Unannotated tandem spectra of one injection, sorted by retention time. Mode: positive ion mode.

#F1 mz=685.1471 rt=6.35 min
peak(683.638, 35) peak(581.816, 34) peak(445.284, 42) peak(426.324, 51) peak(409.271, 49) peak(331.199, 36) peak(291.151, 39) peak(284.863, 33) peak(247.823, 42) peak(233.178, 100) peak(176.140, 33) peak(121.097, 39) peak(117.086, 89) peak(87.037, 47)

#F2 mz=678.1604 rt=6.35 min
peak(661.446, 6) peak(525.860, 5) peak(525.350, 5) peak(447.293, 8) peak(438.292, 9) peak(409.279, 8) peak(366.142, 15) peak(365.137, 100) peak(338.110, 13) peak(337.104, 69) peak(331.205, 7) peak(247.832, 10) peak(157.102, 6) peak(117.088, 7)

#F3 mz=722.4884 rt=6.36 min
peak(685.436, 25) peak(664.458, 43) peak(663.451, 100) peak(608.391, 20) peak(607.390, 46) peak(552.328, 10) peak(551.329, 32) peak(496.274, 12) peak(495.263, 20) peak(439.201, 17) peak(233.174, 13) peak(175.133, 12) peak(117.087, 16) peak(108.082, 13)

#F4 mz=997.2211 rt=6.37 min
peak(685.432, 24) peak(523.376, 11) peak(484.365, 8) peak(465.345, 13) peak(349.264, 10) peak(338.103, 13) peak(337.104, 100) peak(233.174, 15) peak(195.145, 14) peak(175.133, 44) peak(157.115, 11) peak(137.104, 11) peak(117.086, 30) peak(108.082, 19)

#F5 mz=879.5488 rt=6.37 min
peak(823.576, 4) peak(537.338, 4) peak(472.789, 4) peak(350.902, 4) peak(337.102, 4) peak(331.242, 4) peak(328.278, 4) peak(322.223, 4) peak(283.263, 5) peak(218.109, 4) peak(217.105, 100) peak(195.148, 4) peak(175.130, 7) peak(157.121, 4)

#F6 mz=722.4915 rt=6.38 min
peak(686.437, 11) peak(685.434, 30) peak(665.462, 9) peak(664.455, 58) peak(663.452, 100) peak(608.398, 22) peak(607.391, 45) peak(552.333, 12) peak(551.329, 34) peak(496.267, 7) peak(495.266, 26) peak(439.201, 6) peak(175.133, 9) peak(117.088, 6)

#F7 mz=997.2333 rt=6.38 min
peak(686.436, 10) peak(685.439, 14) peak(407.305, 9) peak(349.262, 5) peak(338.107, 25) peak(337.106, 100) peak(291.217, 8) peak(233.176, 18) peak(204.155, 9) peak(175.131, 13) peak(159.136, 7) peak(117.087, 11) peak(116.076, 6) peak(115.071, 6)

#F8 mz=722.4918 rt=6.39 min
peak(686.440, 8) peak(685.434, 24) peak(665.461, 7) peak(664.457, 49) peak(663.454, 100) peak(608.395, 16) peak(607.393, 48) peak(552.331, 14) peak(551.330, 40) peak(496.270, 5) peak(495.268, 19) peak(439.203, 8) peak(383.143, 7) peak(175.132, 6)

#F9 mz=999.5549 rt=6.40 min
peak(773.555, 3) peak(686.440, 2) peak(685.435, 13) peak(339.107, 4) peak(338.109, 16) peak(337.107, 100) peak(291.213, 3) peak(233.171, 3) peak(195.147, 5) peak(175.131, 8) peak(157.120, 2) peak(137.107, 3) peak(117.089, 6) peak(101.091, 3)

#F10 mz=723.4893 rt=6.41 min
peak(686.440, 11) peak(685.436, 31) peak(665.458, 14) peak(664.457, 54) peak(663.454, 100) peak(609.398, 4) peak(608.394, 16) peak(607.391, 51) peak(552.333, 10) peak(551.329, 35) peak(496.269, 8) peak(495.267, 26) peak(439.203, 8) peak(383.141, 5)

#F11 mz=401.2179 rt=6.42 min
peak(399.307, 27) peak(391.204, 7) peak(390.708, 9) peak(389.710, 18) peak(377.992, 7) peak(367.007, 7) peak(357.995, 9) peak(354.678, 12) peak(353.676, 39) peak(353.180, 44) peak(352.677, 100) peak(325.148, 18) peak(299.174, 7) peak(199.076, 8)

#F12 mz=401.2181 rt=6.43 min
peak(399.312, 30) peak(399.260, 8) peak(389.714, 13) peak(360.193, 8) peak(354.175, 19) peak(353.679, 29) peak(353.182, 24) peak(352.680, 100) peak(338.007, 8) peak(326.656, 7) peak(305.985, 8) peak(299.167, 12) peak(199.073, 20) peak(163.076, 25)

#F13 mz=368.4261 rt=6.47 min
peak(368.425, 100) peak(366.140, 51) peak(366.104, 9) peak(308.048, 6) peak(307.093, 5) peak(286.172, 5) peak(269.084, 8) peak(234.881, 4) peak(226.105, 5) peak(219.140, 5) peak(201.163, 6) peak(151.107, 5) peak(139.097, 5) peak(101.058, 5)

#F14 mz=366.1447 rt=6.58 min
peak(366.140, 100) peak(343.910, 5) peak(337.084, 5) peak(324.258, 7) peak(307.984, 5) peak(307.247, 5) peak(303.142, 5) peak(302.141, 6) peak(243.102, 7) peak(227.264, 7) peak(185.004, 5) peak(169.026, 7) peak(152.098, 12) peak(109.099, 5)

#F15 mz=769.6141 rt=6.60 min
peak(769.617, 100) peak(766.636, 12) peak(701.986, 12) peak(695.403, 11) peak(607.410, 12) peak(523.427, 11) peak(337.102, 14) peak(237.161, 12) peak(233.168, 13) peak(231.157, 13) peak(211.992, 11) peak(196.968, 11) peak(167.070, 15) peak(99.077, 19)

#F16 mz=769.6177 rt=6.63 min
peak(769.616, 100) peak(767.680, 6) peak(767.610, 6) peak(767.450, 6) peak(756.786, 7) peak(452.833, 8) peak(439.295, 6) peak(323.234, 7) peak(239.239, 8) peak(195.001, 11) peak(176.787, 8) peak(166.131, 8) peak(117.089, 8) peak(101.093, 9)

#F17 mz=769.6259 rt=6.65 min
peak(769.615, 100) peak(767.669, 9) peak(435.273, 12) peak(407.798, 9) peak(371.096, 11) peak(338.108, 10) peak(309.277, 12) peak(283.260, 9) peak(267.085, 8) peak(253.136, 8) peak(228.995, 8) peak(182.995, 7) peak(179.004, 7) peak(88.047, 7)

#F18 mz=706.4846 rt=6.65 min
peak(706.480, 27) peak(704.160, 6) peak(665.342, 6) peak(629.727, 6) peak(366.137, 21) peak(365.137, 100) peak(282.249, 6) peak(235.183, 6) peak(233.173, 7) peak(204.155, 8) peak(186.124, 6) peak(185.078, 6) peak(117.088, 8) peak(115.072, 8)

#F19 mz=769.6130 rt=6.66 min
peak(769.615, 100) peak(768.022, 7) peak(766.502, 8) peak(765.538, 6) peak(751.336, 6) peak(476.234, 8) peak(370.156, 7) peak(265.189, 9) peak(247.012, 8) peak(212.095, 6) peak(210.997, 7) peak(181.091, 8) peak(169.037, 6) peak(157.120, 6)

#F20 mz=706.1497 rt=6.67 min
peak(706.144, 48) peak(704.340, 8) peak(380.257, 13) peak(366.141, 14) peak(365.138, 100) peak(356.205, 6) peak(313.206, 7) peak(254.181, 9) peak(249.061, 7) peak(233.175, 10) peak(166.129, 10) peak(135.847, 9) peak(117.087, 20) peak(108.080, 11)

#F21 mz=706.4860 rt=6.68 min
peak(706.485, 37) peak(704.831, 12) peak(700.590, 6) peak(537.276, 6) peak(389.253, 7) peak(381.253, 8) peak(366.146, 16) peak(365.138, 100) peak(337.113, 9) peak(283.259, 7) peak(233.172, 5) peak(186.121, 6) peak(99.076, 7) peak(81.024, 5)

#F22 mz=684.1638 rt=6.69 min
peak(682.663, 18) peak(367.144, 28) peak(366.144, 39) peak(338.107, 23) peak(337.105, 27) peak(233.178, 57) peak(176.129, 22) peak(175.131, 100) peak(166.126, 40) peak(137.104, 19) peak(117.089, 40) peak(115.069, 32) peak(108.084, 30) peak(99.077, 35)

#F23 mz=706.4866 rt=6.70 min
peak(706.482, 70) peak(704.154, 6) peak(621.416, 6) peak(583.900, 9) peak(366.137, 24) peak(365.136, 100) peak(337.098, 6) peak(320.234, 6) peak(291.223, 10) peak(247.830, 6) peak(233.171, 5) peak(175.130, 23) peak(157.116, 11) peak(117.085, 11)

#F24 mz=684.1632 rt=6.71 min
peak(365.139, 36) peak(337.104, 32) peak(291.224, 23) peak(233.177, 43) peak(204.155, 22) peak(175.132, 100) peak(166.126, 26) peak(137.103, 31) peak(117.087, 60) peak(115.073, 48) peak(108.082, 65) peak(101.093, 24) peak(99.076, 30) peak(87.040, 28)

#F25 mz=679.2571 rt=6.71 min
peak(547.328, 2) peak(367.140, 6) peak(366.140, 19) peak(365.137, 100) peak(347.286, 3) peak(338.154, 2) peak(338.106, 15) peak(337.102, 29) peak(294.212, 2) peak(215.141, 2) peak(175.131, 6) peak(157.122, 3) peak(117.087, 5) peak(108.079, 3)

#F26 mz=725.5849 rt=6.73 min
peak(725.594, 56) peak(686.457, 25) peak(685.438, 30) peak(665.483, 17) peak(665.423, 12) peak(664.444, 25) peak(663.454, 100) peak(608.398, 48) peak(607.390, 61) peak(552.326, 12) peak(551.330, 26) peak(495.261, 16) peak(191.136, 13) peak(175.136, 13)

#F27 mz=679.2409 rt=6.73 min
peak(467.307, 2) peak(367.138, 5) peak(366.141, 16) peak(365.135, 100) peak(338.110, 7) peak(337.105, 39) peak(295.073, 2) peak(166.126, 3) peak(117.091, 4) peak(108.084, 3) peak(103.069, 2) peak(99.074, 3) peak(87.041, 3)

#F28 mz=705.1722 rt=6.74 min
peak(702.366, 8) peak(554.878, 6) peak(530.332, 7) peak(496.328, 8) peak(366.142, 24) peak(365.136, 100) peak(364.192, 8) peak(337.101, 12) peak(283.266, 8) peak(233.176, 7) peak(155.075, 6) peak(137.115, 9) peak(99.077, 9) peak(84.083, 7)

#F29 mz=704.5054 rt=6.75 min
peak(679.464, 10) peak(563.372, 11) peak(380.245, 11) peak(367.153, 11) peak(366.142, 33) peak(365.137, 100) peak(351.231, 11) peak(330.867, 10) peak(283.262, 20) peak(224.175, 13) peak(215.157, 19) peak(166.128, 10) peak(137.104, 16) peak(117.089, 10)

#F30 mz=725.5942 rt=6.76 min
peak(725.591, 100) peak(685.448, 21) peak(665.447, 8) peak(664.453, 38) peak(663.456, 48) peak(621.020, 7) peak(608.391, 16) peak(607.389, 21) peak(551.329, 8) peak(495.264, 9) peak(439.207, 13) peak(371.238, 6) peak(349.263, 6) peak(338.932, 6)

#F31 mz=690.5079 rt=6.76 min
peak(389.255, 23) peak(273.190, 20) peak(244.166, 26) peak(233.176, 68) peak(215.150, 30) peak(206.141, 19) peak(175.131, 72) peak(166.130, 43) peak(137.105, 42) peak(117.086, 44) peak(115.072, 36) peak(108.083, 100) peak(101.096, 20) peak(81.026, 26)

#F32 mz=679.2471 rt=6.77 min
peak(551.325, 3) peak(367.143, 4) peak(366.138, 20) peak(365.138, 100) peak(340.164, 3) peak(338.110, 12) peak(337.104, 39) peak(233.170, 8) peak(195.158, 3) peak(188.114, 3) peak(175.136, 4) peak(166.130, 6) peak(117.089, 7) peak(99.075, 3)

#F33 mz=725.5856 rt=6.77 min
peak(725.593, 100) peak(685.424, 24) peak(664.457, 50) peak(663.456, 73) peak(608.398, 15) peak(607.392, 18) peak(551.329, 20) peak(495.261, 10) peak(439.206, 11) peak(383.140, 9) peak(337.104, 14) peak(233.177, 14) peak(117.088, 10) peak(101.045, 8)

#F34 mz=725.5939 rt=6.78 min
peak(725.591, 100) peak(685.439, 19) peak(665.451, 8) peak(664.457, 36) peak(663.456, 41) peak(608.396, 15) peak(607.390, 24) peak(551.328, 18) peak(496.266, 9) peak(495.266, 10) peak(439.198, 9) peak(337.104, 7) peak(175.126, 7) peak(117.089, 9)

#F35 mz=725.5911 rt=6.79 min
peak(725.591, 100) peak(685.440, 16) peak(665.460, 14) peak(664.454, 31) peak(663.455, 46) peak(609.392, 10) peak(608.397, 14) peak(607.397, 18) peak(553.348, 9) peak(551.330, 14) peak(495.249, 8) peak(439.221, 8) peak(291.153, 7) peak(233.176, 9)

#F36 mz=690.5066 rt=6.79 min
peak(686.807, 25) peak(563.380, 24) peak(505.341, 26) peak(293.202, 24) peak(233.175, 30) peak(215.150, 93) peak(195.805, 28) peak(195.150, 30) peak(175.130, 100) peak(166.127, 31) peak(157.119, 26) peak(137.103, 37) peak(117.087, 72) peak(108.084, 54)

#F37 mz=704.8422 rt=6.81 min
peak(704.833, 7) peak(541.402, 7) peak(409.257, 7) peak(366.144, 9) peak(365.138, 100) peak(349.261, 7) peak(284.258, 8) peak(283.259, 15) peak(233.176, 10) peak(228.818, 8) peak(213.122, 7) peak(175.134, 13) peak(117.086, 11) peak(108.085, 13)

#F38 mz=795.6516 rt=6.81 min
peak(793.652, 100) peak(583.391, 12) peak(578.430, 9) peak(554.356, 9) peak(385.215, 10) peak(342.909, 13) peak(302.217, 13) peak(291.215, 13) peak(236.244, 10) peak(217.176, 10) peak(174.987, 9) peak(163.113, 13) peak(129.063, 11) peak(99.109, 10)

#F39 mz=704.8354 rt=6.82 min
peak(704.826, 10) peak(671.386, 8) peak(563.383, 10) peak(467.310, 9) peak(438.293, 8) peak(365.137, 100) peak(325.219, 13) peak(257.820, 9) peak(215.146, 9) peak(175.132, 15) peak(137.105, 17) peak(117.090, 21) peak(101.092, 13) peak(87.037, 13)

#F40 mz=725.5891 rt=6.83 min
peak(725.589, 100) peak(685.427, 22) peak(664.477, 8) peak(663.461, 44) peak(608.388, 18) peak(607.394, 28) peak(552.331, 16) peak(551.327, 11) peak(496.274, 5) peak(495.261, 10) peak(439.200, 5) peak(276.239, 7) peak(137.105, 7) peak(99.044, 6)

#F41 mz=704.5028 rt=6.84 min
peak(704.503, 11) peak(679.448, 13) peak(368.274, 11) peak(365.134, 100) peak(351.236, 11) peak(325.223, 21) peak(283.265, 32) peak(261.135, 11) peak(233.157, 11) peak(186.124, 14) peak(175.132, 20) peak(117.087, 17) peak(115.072, 22) peak(87.040, 11)

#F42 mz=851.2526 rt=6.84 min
peak(445.121, 47) peak(429.083, 33) peak(372.104, 31) peak(371.101, 90) peak(357.061, 18) peak(356.070, 32) peak(355.069, 100) peak(299.066, 28) peak(298.082, 15) peak(297.082, 19) peak(291.211, 16) peak(285.013, 20) peak(225.060, 15) peak(223.061, 24)

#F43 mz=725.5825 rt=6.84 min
peak(725.589, 100) peak(686.436, 13) peak(685.431, 11) peak(665.494, 7) peak(665.448, 9) peak(664.459, 20) peak(663.451, 60) peak(608.392, 12) peak(607.385, 30) peak(551.332, 26) peak(496.270, 9) peak(495.281, 7) peak(425.375, 7) peak(284.264, 8)

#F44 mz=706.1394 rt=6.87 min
peak(706.149, 63) peak(704.507, 7) peak(525.864, 8) peak(496.333, 10) peak(467.319, 13) peak(366.138, 21) peak(365.136, 100) peak(283.263, 29) peak(233.186, 9) peak(203.082, 7) peak(137.106, 9) peak(117.086, 18) peak(108.082, 16) peak(87.042, 9)

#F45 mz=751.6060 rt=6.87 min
peak(751.609, 100) peak(447.294, 20) peak(389.261, 20) peak(291.213, 22) peak(233.172, 18) peak(195.802, 18) peak(195.149, 19) peak(186.123, 32) peak(175.132, 19) peak(166.125, 17) peak(137.109, 17) peak(117.090, 37) peak(115.070, 18) peak(108.083, 28)

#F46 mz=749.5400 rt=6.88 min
peak(318.238, 46) peak(309.279, 24) peak(291.213, 29) peak(283.267, 48) peak(273.189, 27) peak(244.167, 36) peak(215.151, 25) peak(206.137, 32) peak(195.800, 35) peak(195.147, 44) peak(175.131, 100) peak(137.105, 23) peak(117.087, 54) peak(115.070, 48)

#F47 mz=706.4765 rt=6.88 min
peak(706.486, 100) peak(389.280, 10) peak(389.253, 8) peak(366.140, 15) peak(365.137, 58) peak(337.102, 7) peak(325.216, 8) peak(283.264, 27) peak(233.181, 8) peak(231.155, 9) peak(224.167, 7) peak(175.129, 21) peak(117.088, 30) peak(108.080, 7)

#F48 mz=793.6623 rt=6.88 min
peak(760.433, 31) peak(706.146, 38) peak(670.447, 39) peak(668.431, 39) peak(510.459, 42) peak(510.387, 31) peak(505.407, 44) peak(337.242, 35) peak(309.278, 100) peak(286.178, 38) peak(195.804, 41) peak(178.125, 55) peak(133.091, 45) peak(86.101, 38)

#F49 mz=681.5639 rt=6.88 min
peak(681.568, 18) peak(366.142, 23) peak(365.138, 100) peak(338.107, 10) peak(337.107, 39) peak(291.217, 8) peak(233.174, 12) peak(175.131, 19) peak(166.130, 6) peak(157.122, 7) peak(117.090, 16) peak(116.075, 4) peak(108.083, 6) peak(99.076, 10)

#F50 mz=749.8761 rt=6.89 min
peak(447.294, 47) peak(302.210, 38) peak(291.210, 51) peak(273.194, 52) peak(244.162, 37) peak(235.157, 40) peak(233.174, 49) peak(231.164, 38) peak(215.149, 63) peak(173.114, 37) peak(137.105, 47) peak(117.089, 100) peak(115.072, 43) peak(108.082, 76)

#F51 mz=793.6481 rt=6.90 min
peak(793.655, 100) peak(791.695, 9) peak(790.675, 9) peak(789.679, 9) peak(779.012, 7) peak(764.836, 8) peak(539.396, 6) peak(508.915, 6) peak(471.470, 7) peak(339.083, 7) peak(325.217, 7) peak(310.287, 9) peak(309.277, 9) peak(117.090, 9)

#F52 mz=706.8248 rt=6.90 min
peak(706.819, 68) peak(704.487, 8) peak(499.452, 8) peak(467.306, 7) peak(366.145, 21) peak(365.135, 100) peak(291.218, 8) peak(244.162, 8) peak(233.174, 9) peak(217.111, 7) peak(195.146, 7) peak(175.131, 17) peak(117.086, 11) peak(115.073, 10)

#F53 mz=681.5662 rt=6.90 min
peak(681.563, 21) peak(366.142, 11) peak(365.138, 100) peak(365.086, 4) peak(338.112, 9) peak(337.106, 33) peak(233.177, 12) peak(175.131, 25) peak(166.128, 4) peak(117.088, 25) peak(115.073, 9) peak(108.083, 7) peak(99.077, 4) peak(87.038, 7)

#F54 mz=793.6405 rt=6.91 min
peak(793.650, 100) peak(790.669, 6) peak(775.875, 7) peak(774.722, 8) peak(744.486, 6) peak(739.534, 7) peak(583.920, 6) peak(549.483, 6) peak(476.345, 8) peak(365.133, 6) peak(350.916, 7) peak(309.278, 6) peak(283.257, 5) peak(142.065, 6)

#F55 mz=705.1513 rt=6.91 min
peak(525.356, 8) peak(523.381, 8) peak(387.912, 8) peak(366.144, 17) peak(365.137, 100) peak(283.266, 17) peak(233.173, 14) peak(213.120, 7) peak(175.131, 30) peak(166.127, 9) peak(157.106, 14) peak(117.087, 16) peak(108.091, 10) peak(99.080, 19)

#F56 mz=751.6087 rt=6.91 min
peak(751.604, 100) peak(737.478, 13) peak(563.378, 14) peak(438.281, 13) peak(427.806, 14) peak(273.190, 13) peak(264.184, 14) peak(253.844, 21) peak(233.176, 23) peak(175.132, 16) peak(166.124, 19) peak(117.090, 28) peak(115.073, 15) peak(99.077, 20)

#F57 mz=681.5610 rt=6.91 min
peak(681.564, 26) peak(366.138, 23) peak(365.186, 3) peak(365.137, 100) peak(338.108, 12) peak(337.105, 67) peak(291.210, 4) peak(251.143, 4) peak(233.171, 7) peak(175.132, 16) peak(166.126, 8) peak(117.088, 18) peak(108.082, 15) peak(101.093, 4)

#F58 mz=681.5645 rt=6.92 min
peak(681.564, 31) peak(366.139, 21) peak(365.136, 100) peak(338.109, 17) peak(337.106, 53) peak(291.215, 8) peak(233.173, 14) peak(204.154, 9) peak(175.132, 29) peak(157.119, 10) peak(137.104, 9) peak(117.088, 34) peak(108.083, 10) peak(99.077, 14)

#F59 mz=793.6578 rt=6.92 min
peak(793.657, 100) peak(791.681, 10) peak(698.589, 5) peak(577.315, 4) peak(555.365, 4) peak(552.885, 5) peak(539.387, 5) peak(477.336, 5) peak(417.154, 5) peak(355.266, 5) peak(337.100, 5) peak(309.280, 9) peak(265.278, 4) peak(137.103, 4)

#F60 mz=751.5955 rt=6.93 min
peak(738.502, 39) peak(448.294, 39) peak(291.213, 41) peak(273.187, 49) peak(245.174, 40) peak(235.169, 48) peak(233.180, 100) peak(215.144, 40) peak(175.132, 52) peak(166.128, 45) peak(137.104, 48) peak(117.084, 79) peak(108.084, 60) peak(99.076, 54)

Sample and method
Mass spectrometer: maXis
Study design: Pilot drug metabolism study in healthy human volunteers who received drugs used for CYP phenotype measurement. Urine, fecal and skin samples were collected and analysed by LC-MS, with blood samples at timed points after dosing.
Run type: blank
Dataset: DrugMetabolism
MassIVE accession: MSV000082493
